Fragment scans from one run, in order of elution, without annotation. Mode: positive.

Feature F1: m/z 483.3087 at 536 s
moz <- c(93.069, 98.985, 155.010, 173.019, 211.034, 219.172, 229.046, 229.197, 311.297, 313.301, 341.307, 365.680, 409.270, 410.277, 411.278, 439.360, 473.354, 473.855, 480.333, 481.227, 481.346, 483.310)
y <- c(4, 40, 100, 68, 6, 5, 61, 5, 13, 4, 6, 4, 24, 5, 4, 5, 11, 7, 5, 5, 21, 81)

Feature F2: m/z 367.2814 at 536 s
moz <- c(81.072, 121.097, 122.103, 147.112, 159.079, 161.129, 171.051, 196.200, 203.178, 209.191, 233.229, 244.102, 251.148, 276.239, 309.149, 326.277, 338.207, 356.261, 365.131, 365.195, 365.272, 367.282)
y <- c(9, 12, 9, 8, 9, 10, 14, 10, 9, 8, 8, 8, 8, 14, 11, 11, 8, 11, 12, 10, 30, 100)

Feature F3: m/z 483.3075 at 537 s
moz <- c(81.071, 83.085, 95.087, 98.985, 111.118, 135.115, 155.010, 156.014, 173.019, 179.179, 229.047, 311.292, 313.263, 321.272, 409.273, 439.354, 440.354, 473.352, 473.848, 481.334, 481.360, 483.310)
y <- c(4, 8, 4, 21, 4, 4, 100, 9, 24, 4, 55, 8, 4, 5, 12, 6, 6, 7, 5, 6, 7, 82)

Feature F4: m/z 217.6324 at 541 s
moz <- c(81.071, 95.087, 105.065, 112.987, 119.004, 123.116, 131.001, 134.999, 135.118, 149.014, 159.089, 166.135, 167.023, 185.030, 189.162, 197.118, 197.840, 198.114, 202.210, 203.099, 206.125, 215.126)
y <- c(7, 13, 4, 6, 7, 7, 30, 5, 4, 32, 5, 4, 34, 6, 5, 100, 5, 4, 4, 5, 82, 5)

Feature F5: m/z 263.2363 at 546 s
moz <- c(81.070, 83.089, 109.100, 110.108, 111.082, 123.118, 134.076, 141.127, 149.127, 151.145, 152.154, 152.986, 161.126, 162.138, 163.146, 165.166, 178.103, 189.168, 193.155, 245.225, 246.218, 263.234)
y <- c(5, 8, 8, 5, 5, 7, 6, 4, 6, 5, 9, 4, 9, 5, 13, 6, 4, 7, 5, 28, 3, 100)

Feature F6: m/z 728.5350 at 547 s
moz <- c(197.118, 243.139, 257.127, 263.232, 319.191, 320.197, 374.259, 374.762, 375.256, 376.245, 377.266, 378.269, 379.283, 379.318, 398.290, 551.335, 551.398, 551.891, 552.414, 725.420, 725.485)
y <- c(6, 2, 2, 2, 2, 2, 35, 18, 2, 2, 100, 16, 2, 2, 2, 3, 24, 14, 4, 2, 2)

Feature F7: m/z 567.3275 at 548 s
moz <- c(81.070, 89.061, 123.116, 127.039, 131.070, 132.075, 133.087, 155.016, 209.117, 210.080, 339.290, 340.294, 341.299, 371.235, 374.759, 386.760, 387.258, 395.319, 531.309, 532.314, 533.313, 565.358)
y <- c(3, 3, 3, 3, 100, 6, 5, 3, 3, 3, 98, 22, 3, 3, 2, 9, 9, 7, 33, 5, 3, 3)

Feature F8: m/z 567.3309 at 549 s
moz <- c(95.083, 131.005, 131.070, 132.075, 133.085, 155.008, 177.126, 209.123, 337.203, 338.204, 339.289, 340.292, 374.757, 386.260, 386.758, 387.255, 395.317, 407.334, 425.335, 426.336, 531.310, 532.311)
y <- c(2, 2, 86, 4, 2, 5, 2, 2, 3, 2, 100, 17, 2, 8, 13, 6, 4, 2, 5, 2, 32, 9)

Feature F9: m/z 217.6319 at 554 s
moz <- c(75.923, 81.066, 95.085, 109.105, 112.991, 119.000, 123.116, 125.082, 131.001, 132.003, 134.991, 135.993, 146.971, 149.012, 150.013, 166.971, 167.020, 169.022, 184.077, 197.120, 206.124, 216.131)
y <- c(4, 4, 10, 7, 3, 5, 4, 5, 60, 7, 4, 5, 3, 38, 4, 4, 23, 6, 4, 100, 58, 5)

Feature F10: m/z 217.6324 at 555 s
moz <- c(81.072, 124.116, 131.001, 147.122, 149.013, 165.067, 167.022, 173.124, 197.121, 199.808, 201.157, 206.124, 216.111)
y <- c(19, 11, 14, 9, 23, 4, 17, 11, 100, 5, 6, 41, 4)

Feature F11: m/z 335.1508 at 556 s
moz <- c(142.976, 143.001, 153.993, 166.998, 167.029, 174.988, 189.008, 191.001, 193.046, 199.003, 209.016, 223.021, 225.033, 227.036, 227.058, 235.105, 243.050, 279.089, 281.083, 319.188, 333.145, 335.150)
y <- c(13, 17, 15, 19, 16, 40, 26, 17, 14, 22, 13, 19, 17, 17, 15, 14, 18, 26, 13, 17, 37, 100)

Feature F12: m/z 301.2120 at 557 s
moz <- c(81.074, 83.087, 93.072, 95.088, 97.066, 110.102, 139.114, 163.147, 167.143, 195.215, 217.930, 219.142, 219.209, 228.202, 238.221, 246.142, 249.037, 254.241, 259.163, 299.199, 299.342, 301.211)
y <- c(9, 15, 9, 7, 13, 8, 8, 10, 7, 11, 7, 9, 18, 8, 7, 7, 15, 7, 9, 7, 7, 100)

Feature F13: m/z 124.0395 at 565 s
moz <- c(115.964, 124.039)
y <- c(9, 100)

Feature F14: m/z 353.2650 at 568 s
moz <- c(86.097, 112.029, 122.030, 130.994, 223.052, 224.048, 227.196, 231.146, 233.139, 263.238, 291.158, 295.197, 307.315, 314.220, 331.211, 331.293, 335.301, 350.753, 351.233, 351.260, 351.762, 353.264)
y <- c(1, 4, 2, 2, 3, 1, 2, 2, 2, 2, 2, 2, 1, 4, 2, 2, 2, 2, 4, 14, 3, 100)

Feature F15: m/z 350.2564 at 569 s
moz <- c(97.063, 99.020, 112.029, 113.030, 121.034, 131.002, 149.010, 181.087, 223.050, 231.141, 239.241, 240.151, 257.245, 275.257, 295.179, 313.207, 313.271, 331.215, 331.289, 332.221, 335.208, 350.258)
y <- c(3, 4, 30, 6, 5, 10, 12, 3, 15, 16, 10, 3, 4, 3, 7, 14, 11, 20, 10, 3, 5, 100)

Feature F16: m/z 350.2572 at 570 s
moz <- c(85.103, 106.063, 109.099, 112.028, 131.001, 149.012, 167.022, 223.048, 231.141, 232.146, 239.234, 295.191, 313.205, 313.268, 313.308, 314.284, 331.217, 332.218, 332.291, 348.167, 348.258, 350.256)
y <- c(4, 3, 3, 35, 7, 9, 5, 12, 17, 4, 4, 6, 15, 13, 3, 3, 14, 3, 4, 4, 7, 100)

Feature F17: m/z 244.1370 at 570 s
moz <- c(109.103, 131.001, 149.012, 167.019, 172.079, 180.988, 182.995, 188.988, 189.997, 194.121, 203.129, 212.137, 229.005, 238.949, 239.231)
y <- c(8, 62, 56, 21, 11, 12, 8, 9, 27, 21, 45, 100, 9, 10, 8)

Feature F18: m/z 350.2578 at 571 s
moz <- c(81.072, 83.086, 109.094, 112.027, 121.032, 131.001, 149.014, 194.127, 223.051, 224.053, 227.204, 231.142, 239.242, 242.111, 313.208, 313.269, 331.092, 331.212, 334.292, 344.722, 348.258, 350.257)
y <- c(3, 2, 3, 14, 3, 11, 7, 2, 8, 3, 3, 13, 5, 3, 12, 10, 3, 17, 3, 3, 11, 100)

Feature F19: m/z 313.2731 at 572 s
moz <- c(86.098, 109.101, 119.087, 123.117, 126.093, 135.096, 147.007, 155.086, 169.076, 177.154, 198.999, 201.029, 219.090, 239.250, 255.206, 255.225, 257.243, 303.025, 310.974, 311.139, 311.282, 313.272)
y <- c(14, 9, 10, 19, 10, 12, 9, 10, 11, 9, 9, 10, 12, 11, 10, 11, 15, 10, 19, 18, 10, 100)

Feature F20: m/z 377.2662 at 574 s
moz <- c(147.115, 158.122, 179.015, 183.115, 199.030, 201.163, 207.888, 256.151, 271.245, 288.100, 289.257, 293.181, 305.176, 309.859, 311.193, 329.198, 330.206, 334.323, 339.178, 355.414, 375.248, 377.267)
y <- c(3, 3, 3, 3, 3, 2, 3, 3, 5, 2, 4, 10, 2, 3, 19, 18, 2, 3, 3, 3, 8, 100)

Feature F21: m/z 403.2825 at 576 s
moz <- c(111.079, 111.121, 120.081, 126.032, 127.042, 151.085, 163.076, 177.094, 190.117, 195.120, 208.114, 236.141, 240.273, 248.051, 280.958, 292.277, 329.213, 335.207, 359.745, 401.297, 401.335, 403.280)
y <- c(12, 12, 24, 12, 15, 14, 15, 12, 13, 20, 12, 24, 13, 13, 12, 16, 12, 12, 13, 39, 23, 100)

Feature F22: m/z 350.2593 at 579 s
moz <- c(81.071, 85.103, 95.085, 107.101, 112.030, 131.000, 149.012, 223.049, 231.143, 239.237, 280.089, 295.193, 296.194, 313.204, 313.273, 314.281, 331.213, 331.282, 332.217, 332.286, 348.258, 350.259)
y <- c(8, 12, 8, 4, 5, 7, 9, 13, 10, 16, 4, 6, 7, 19, 32, 5, 53, 16, 5, 6, 25, 100)

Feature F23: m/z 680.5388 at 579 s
moz <- c(349.271, 350.258, 350.759, 353.266, 354.269, 515.397, 515.900, 516.400)
y <- c(7, 14, 6, 100, 14, 11, 7, 2)

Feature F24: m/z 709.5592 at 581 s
moz <- c(112.028, 340.285, 349.263, 350.279, 351.219, 352.247, 353.191, 353.265, 354.272, 355.273, 363.750, 377.268, 379.222, 379.281, 380.284, 381.293, 383.169, 528.408, 529.408, 541.415, 541.908, 588.359)
y <- c(5, 3, 3, 2, 2, 2, 3, 100, 32, 3, 3, 3, 4, 86, 21, 4, 4, 3, 2, 3, 3, 2)

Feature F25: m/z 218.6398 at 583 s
moz <- c(79.056, 81.073, 95.084, 96.090, 97.102, 107.082, 109.097, 118.085, 119.002, 123.113, 131.001, 135.114, 137.137, 149.011, 167.021, 175.144, 198.122, 202.106, 207.067, 207.133, 216.135, 217.105)
y <- c(8, 6, 7, 5, 12, 5, 9, 5, 5, 8, 25, 6, 5, 100, 5, 4, 5, 4, 5, 83, 16, 22)

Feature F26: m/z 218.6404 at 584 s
moz <- c(83.087, 95.084, 97.102, 100.993, 112.987, 121.099, 123.101, 124.120, 128.065, 131.002, 135.117, 148.971, 149.012, 167.024, 178.168, 181.197, 198.128, 203.182, 207.134, 209.128, 216.139, 217.102)
y <- c(6, 18, 25, 10, 8, 17, 6, 8, 9, 63, 16, 9, 84, 22, 13, 14, 17, 5, 100, 13, 18, 31)

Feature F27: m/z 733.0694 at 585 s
moz <- c(244.151, 339.220, 376.273, 376.775, 377.277, 379.281, 380.285, 554.420, 554.923, 555.423)
y <- c(4, 2, 20, 9, 2, 100, 19, 15, 9, 4)

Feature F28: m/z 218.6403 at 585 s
moz <- c(81.067, 94.942, 96.088, 111.114, 112.988, 119.000, 121.104, 125.129, 131.002, 135.115, 149.012, 150.023, 167.024, 168.025, 168.997, 169.025, 189.035, 198.123, 207.131, 208.134, 216.134, 217.104)
y <- c(6, 4, 5, 4, 6, 4, 14, 4, 26, 4, 47, 4, 23, 4, 4, 4, 6, 5, 100, 8, 15, 9)

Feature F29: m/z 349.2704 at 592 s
moz <- c(86.096, 96.053, 131.095, 133.088, 135.123, 150.091, 151.092, 152.151, 158.146, 165.157, 173.135, 219.173, 240.111, 242.058, 251.076, 291.145, 304.275, 321.293, 333.302, 347.255, 347.308, 349.270)
y <- c(4, 3, 3, 3, 5, 2, 4, 3, 3, 3, 3, 3, 2, 3, 4, 2, 2, 3, 3, 26, 3, 100)

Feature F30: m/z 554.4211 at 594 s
moz <- c(131.071, 207.133, 223.050, 244.150, 321.211, 339.220, 340.222, 357.229, 376.273, 376.775, 377.277, 377.777, 395.251, 396.787, 554.424)
y <- c(2, 3, 4, 11, 6, 20, 3, 4, 100, 44, 11, 2, 2, 2, 24)

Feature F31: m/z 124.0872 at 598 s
moz <- c(115.964, 124.087)
y <- c(3, 100)

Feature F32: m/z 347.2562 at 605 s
moz <- c(75.046, 154.124, 249.251, 264.901, 266.108, 267.040, 270.979, 277.923, 278.890, 289.250, 303.127, 304.361, 304.820, 317.951, 322.912, 325.199, 326.169, 332.018, 334.129, 345.205, 345.240, 347.252)
y <- c(7, 9, 4, 2, 4, 3, 3, 2, 4, 5, 6, 4, 4, 4, 6, 7, 4, 3, 3, 5, 13, 100)

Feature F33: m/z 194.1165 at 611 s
moz <- c(120.081, 135.046, 172.857, 176.118, 182.116, 194.119)
y <- c(10, 40, 6, 7, 7, 100)

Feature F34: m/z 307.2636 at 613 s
moz <- c(81.071, 95.086, 127.099, 141.086, 165.146, 167.037, 183.974, 189.876, 202.898, 209.154, 218.889, 220.895, 238.917, 260.986, 261.945, 286.106, 287.094, 292.104, 305.173, 305.237)
y <- c(63, 80, 63, 49, 66, 100, 89, 49, 37, 63, 71, 54, 89, 46, 91, 54, 77, 71, 54, 46)

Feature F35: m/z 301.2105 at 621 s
moz <- c(83.084, 86.096, 93.068, 99.112, 110.108, 113.881, 121.102, 125.095, 139.116, 149.130, 229.235, 239.235, 240.249, 241.244, 243.252, 249.256, 258.251, 259.232, 277.276, 299.278, 299.317, 301.210)
y <- c(3, 1, 3, 3, 1, 2, 3, 4, 2, 1, 1, 3, 3, 4, 2, 2, 22, 4, 3, 2, 10, 100)

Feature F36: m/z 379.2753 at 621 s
moz <- c(99.082, 125.103, 126.084, 155.013, 161.065, 167.036, 187.063, 211.089, 235.076, 282.086, 295.193, 313.209, 314.201, 331.217, 333.286, 335.283, 336.323, 337.270, 352.008, 377.220, 377.267, 379.280)
y <- c(3, 3, 3, 3, 2, 3, 2, 4, 2, 2, 4, 14, 3, 9, 2, 3, 2, 3, 3, 3, 92, 100)

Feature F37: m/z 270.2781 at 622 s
moz <- c(149.068, 212.097, 218.141, 224.145, 224.898, 251.195, 254.213, 270.276)
y <- c(6, 6, 9, 5, 7, 4, 6, 100)

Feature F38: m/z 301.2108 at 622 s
moz <- c(95.085, 110.104, 173.124, 198.998, 200.037, 222.227, 234.082, 240.230, 258.238, 259.119, 259.876, 280.208, 281.174, 283.188, 283.265, 298.896, 299.315, 301.211)
y <- c(2, 4, 4, 3, 2, 4, 3, 3, 4, 4, 5, 2, 5, 4, 3, 2, 15, 100)

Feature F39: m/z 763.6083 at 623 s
moz <- c(183.028, 184.074, 185.045, 253.907, 260.062, 280.977, 307.185, 316.121, 341.912, 385.200, 393.297, 394.301, 403.329, 410.244, 447.303, 564.082, 591.542, 593.177, 724.358, 760.570, 761.381, 761.525)
y <- c(5, 37, 5, 5, 10, 5, 4, 6, 5, 5, 100, 25, 5, 5, 6, 4, 5, 5, 5, 12, 11, 5)

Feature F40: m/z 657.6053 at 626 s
moz <- c(97.067, 97.104, 109.100, 121.101, 135.116, 137.129, 151.144, 237.223, 247.240, 248.242, 265.254, 290.018, 311.295, 312.296, 313.297, 329.307, 451.357, 516.209, 594.193, 638.375, 651.466, 655.109)
y <- c(4, 10, 4, 7, 5, 6, 4, 4, 12, 4, 18, 4, 100, 24, 4, 4, 4, 5, 4, 4, 4, 4)

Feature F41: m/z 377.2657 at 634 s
moz <- c(146.996, 152.993, 156.139, 156.988, 181.055, 184.988, 185.015, 189.003, 199.022, 203.011, 219.047, 262.078, 298.261, 337.167, 339.184, 357.152, 357.195, 359.293, 375.213, 375.281, 375.322, 377.264)
y <- c(10, 8, 8, 8, 7, 10, 8, 15, 9, 11, 10, 7, 7, 20, 45, 8, 61, 7, 10, 8, 11, 100)

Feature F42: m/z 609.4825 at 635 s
moz <- c(184.071, 211.094, 244.138, 247.140, 254.826, 277.214, 322.271, 325.210, 327.227, 328.228, 363.761, 368.258, 474.225, 526.694, 589.446, 604.879, 606.450, 606.523, 606.956, 607.338, 607.384, 607.456)
y <- c(16, 6, 6, 7, 6, 7, 5, 6, 100, 10, 5, 11, 6, 7, 7, 7, 13, 6, 6, 6, 6, 6)

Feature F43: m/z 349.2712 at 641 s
moz <- c(130.979, 137.132, 187.126, 203.872, 219.019, 228.070, 229.919, 237.109, 240.960, 246.862, 255.208, 265.255, 280.918, 282.016, 306.058, 306.087, 318.834, 345.202, 347.246, 347.297, 349.270)
y <- c(12, 8, 9, 7, 11, 10, 9, 5, 9, 8, 10, 8, 4, 5, 14, 11, 7, 7, 7, 6, 100)

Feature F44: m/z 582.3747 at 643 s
moz <- c(88.040, 96.091, 106.050, 145.085, 155.009, 173.025, 231.213, 247.120, 255.169, 264.100, 336.657, 341.309, 381.290, 397.370, 398.369, 423.361, 446.288, 477.336, 478.332, 563.243, 564.372, 580.451)
y <- c(12, 7, 21, 13, 11, 15, 7, 8, 9, 7, 7, 16, 7, 100, 34, 12, 7, 32, 8, 7, 27, 18)

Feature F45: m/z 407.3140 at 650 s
moz <- c(85.102, 107.088, 127.149, 128.953, 139.079, 167.033, 172.996, 174.993, 177.087, 209.118, 213.007, 243.092, 278.823, 283.122, 311.258, 322.250, 342.187, 381.215, 382.214, 386.209, 405.357, 407.316)
y <- c(8, 10, 9, 6, 9, 8, 11, 7, 6, 7, 7, 6, 12, 8, 6, 7, 7, 11, 9, 9, 12, 100)

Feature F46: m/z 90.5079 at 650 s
moz <- c(78.996, 88.006, 89.003)
y <- c(80, 100, 59)

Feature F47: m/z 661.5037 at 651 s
moz <- c(155.185, 175.134, 178.996, 184.075, 190.904, 215.966, 283.941, 337.194, 337.236, 338.240, 340.384, 347.249, 348.257, 349.268, 355.265, 356.268, 411.325, 574.393, 658.471, 659.377, 659.488, 661.500)
y <- c(2, 2, 3, 6, 3, 3, 2, 2, 68, 4, 3, 7, 5, 3, 7, 4, 3, 3, 5, 3, 6, 100)

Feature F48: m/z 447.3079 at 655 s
moz <- c(137.057, 155.009, 183.042, 185.129, 213.164, 215.136, 231.212, 251.270, 280.075, 281.927, 293.150, 303.233, 322.801, 361.214, 380.301, 399.341, 411.242, 413.341, 426.287, 434.825, 445.391, 447.307)
y <- c(4, 5, 5, 4, 6, 6, 4, 6, 5, 4, 5, 8, 4, 5, 5, 6, 4, 8, 6, 6, 4, 100)

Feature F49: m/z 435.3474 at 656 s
moz <- c(123.043, 137.059, 189.095, 203.117, 216.137, 231.147, 303.151, 314.146, 333.198, 334.157, 335.176, 348.180, 361.303, 375.206, 376.205, 377.222, 389.301, 390.308, 416.259, 433.241, 433.286, 435.347)
y <- c(32, 8, 9, 9, 34, 8, 7, 9, 8, 10, 7, 9, 7, 13, 7, 7, 78, 11, 15, 8, 100, 48)

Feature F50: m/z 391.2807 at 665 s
moz <- c(95.086, 135.085, 168.007, 185.007, 195.133, 217.040, 226.949, 236.993, 239.239, 255.163, 271.114, 276.051, 284.803, 289.885, 317.875, 340.226, 349.196, 367.196, 379.756, 389.234, 389.322, 391.283)
y <- c(9, 10, 7, 9, 9, 10, 8, 7, 9, 8, 12, 10, 12, 8, 8, 8, 12, 8, 7, 23, 11, 100)

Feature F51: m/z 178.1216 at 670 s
moz <- c(119.048, 120.053, 122.062, 123.025, 135.929, 135.961, 153.939, 154.112, 178.124)
y <- c(50, 6, 10, 8, 7, 9, 13, 14, 100)

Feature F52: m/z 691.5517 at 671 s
moz <- c(149.131, 167.144, 171.136, 173.130, 177.098, 181.121, 181.166, 247.242, 265.252, 283.264, 284.266, 301.268, 319.240, 337.250, 338.250, 355.263, 356.269, 373.273, 374.273, 391.284, 689.502, 691.554)
y <- c(11, 7, 6, 5, 6, 7, 6, 13, 11, 100, 19, 10, 6, 15, 5, 87, 23, 59, 8, 7, 6, 6)

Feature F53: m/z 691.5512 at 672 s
moz <- c(147.118, 161.131, 207.137, 235.167, 265.252, 283.262, 284.266, 299.262, 301.270, 337.256, 338.260, 353.248, 355.266, 356.269, 357.272, 371.250, 373.273, 374.278, 391.271, 392.277, 621.908, 689.505)
y <- c(5, 8, 8, 4, 9, 100, 8, 7, 12, 7, 5, 6, 41, 11, 6, 7, 31, 13, 6, 5, 4, 6)

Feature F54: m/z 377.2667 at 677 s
moz <- c(195.127, 202.128, 218.915, 225.147, 337.312, 358.240, 370.692, 375.202, 375.250, 377.263)
y <- c(7, 5, 4, 6, 7, 5, 3, 4, 6, 100)

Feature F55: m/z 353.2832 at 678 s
moz <- c(123.111, 146.046, 150.068, 170.986, 177.082, 192.077, 199.148, 219.158, 222.160, 226.125, 244.080, 258.856, 295.256, 295.291, 310.932, 332.304, 335.158, 351.104, 351.177, 351.223, 351.284, 353.283)
y <- c(10, 8, 11, 7, 12, 8, 8, 14, 8, 7, 15, 7, 11, 8, 13, 8, 12, 13, 8, 8, 8, 100)

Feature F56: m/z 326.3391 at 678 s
moz <- c(100.085, 113.134, 123.091, 193.155, 228.891, 233.896, 245.229, 246.907, 251.121, 256.264, 261.891, 263.891, 279.896, 280.907, 282.289, 284.809, 284.902, 285.277, 286.290, 293.148, 309.216, 326.338)
y <- c(4, 5, 3, 5, 4, 6, 3, 3, 3, 5, 10, 5, 9, 4, 9, 4, 3, 15, 5, 4, 4, 100)

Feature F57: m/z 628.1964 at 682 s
moz <- c(167.055, 207.029, 223.063, 224.062, 225.044, 266.995, 281.051, 285.008, 286.009, 297.083, 299.061, 355.068, 356.068, 359.027, 360.032, 371.099, 372.105, 373.101, 397.389, 429.087, 445.121, 446.120)
y <- c(11, 16, 46, 31, 42, 10, 17, 22, 37, 22, 54, 56, 20, 12, 16, 100, 39, 18, 27, 15, 44, 18)

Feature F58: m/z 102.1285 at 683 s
moz <- c(78.931, 102.130)
y <- c(45, 100)

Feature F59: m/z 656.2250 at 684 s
moz <- c(224.860, 233.134, 235.088, 261.163, 299.048, 308.066, 309.166, 336.727, 352.950, 356.060, 371.098, 372.102, 381.206, 389.257, 418.246, 445.119, 548.180, 568.095, 613.013, 653.445, 654.420, 656.228)
y <- c(13, 13, 13, 15, 22, 13, 13, 18, 11, 13, 25, 29, 15, 12, 13, 17, 13, 16, 13, 26, 13, 100)

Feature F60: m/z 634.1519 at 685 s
moz <- c(207.036, 224.064, 225.059, 226.069, 284.998, 299.059, 300.063, 301.059, 309.243, 356.053, 357.072, 371.099, 372.109, 373.101, 374.095, 375.090, 447.116, 448.112, 502.314, 619.415, 631.451, 634.153)
y <- c(16, 17, 22, 32, 27, 25, 20, 17, 16, 17, 21, 17, 38, 26, 23, 17, 18, 16, 18, 16, 19, 100)

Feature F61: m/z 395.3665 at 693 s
moz <- c(83.085, 87.028, 89.067, 93.074, 119.087, 130.078, 145.100, 146.994, 157.105, 200.999, 245.063, 266.886, 289.269, 306.825, 315.310, 337.179, 347.781, 351.841, 359.176, 373.303, 393.303, 393.336)
y <- c(74, 84, 79, 90, 82, 84, 100, 87, 68, 63, 63, 61, 61, 68, 61, 95, 68, 68, 79, 76, 63, 66)

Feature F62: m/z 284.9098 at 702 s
moz <- c(117.956, 118.966, 181.169, 206.966, 210.882, 215.882, 220.863, 230.870, 235.899, 238.879, 239.149, 240.876, 243.887, 245.082, 246.094, 253.906, 256.894, 261.894, 262.898, 263.890, 279.898, 283.274)
y <- c(19, 10, 12, 14, 13, 12, 21, 28, 10, 10, 10, 12, 23, 13, 14, 18, 16, 100, 14, 33, 27, 23)

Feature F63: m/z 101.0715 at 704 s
moz <- c(100.013, 100.113, 100.508, 101.071)
y <- c(8, 8, 23, 100)

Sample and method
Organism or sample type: Mus musculus
Mass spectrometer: maXis
Study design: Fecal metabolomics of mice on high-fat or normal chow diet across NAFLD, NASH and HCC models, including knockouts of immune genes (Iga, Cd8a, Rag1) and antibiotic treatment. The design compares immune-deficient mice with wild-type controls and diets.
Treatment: normal chow diet
Genotype: wild type
Antibiotics: none
Strain: C57Bl/6
Material: feces
Time: 6 months
Method: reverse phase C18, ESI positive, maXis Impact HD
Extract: ethanol-water (9:1)
Title: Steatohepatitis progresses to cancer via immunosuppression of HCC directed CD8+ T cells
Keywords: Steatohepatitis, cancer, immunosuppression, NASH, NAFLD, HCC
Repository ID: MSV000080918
